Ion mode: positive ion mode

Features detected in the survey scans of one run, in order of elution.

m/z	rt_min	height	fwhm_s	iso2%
102.095	6.90	2.5e1	12	-
111.986	6.93	1.5e1	4	-
185.994	6.94	1.9e1	7	-
581.308	6.96	1.5e1	4	-
139.967	6.96	8.2e0	7	-
557.173	6.97	4.6e1	4	-
616.296	6.97	2.5e1	7	-
186.965	6.98	3.1e1	4	-
201.014	6.98	2.3e1	4	-
182.991	6.99	2.7e1	7	-
111.988	7.01	1.9e1	8	-
128.956	7.03	3.9e1	7	-
155.003	7.03	3.6e1	16	-
102.096	7.03	2.4e1	7	-
715.094	7.04	1.9e1	3	-
145.934	7.04	8.3e0	4	-
130.973	7.05	4.1e1	16	-
330.085	7.05	2.5e1	5	-
557.178	7.05	2.0e1	2	-
111.526	7.05	1.1e1	8	-
155.007	7.06	3.5e1	13	-
114.972	7.07	1.0e1	10	-
169.983	7.08	1.9e1	6	-
102.016	7.09	8.1e0	2	-
330.077	7.09	2.2e1	3	-
188.049	7.09	8.1e0	4	-
709.388	7.11	2.6e1	4	-
112.018	7.11	1.9e1	5	-
360.284	7.12	5.6e1	9	-
365.146	7.12	5.6e1	4	-
257.202	7.12	5.3e1	7	-
159.124	7.12	4.6e1	7	-
277.220	7.12	3.1e1	4	-
559.283	7.12	2.3e1	6	-
382.155	7.12	1.9e1	4	-
719.367	7.12	1.3e1	4	-
346.270	7.13	4.4e1	5	-
311.235	7.13	3.9e1	3	-
621.453	7.13	3.6e1	3	-
267.079	7.13	3.2e1	5	-
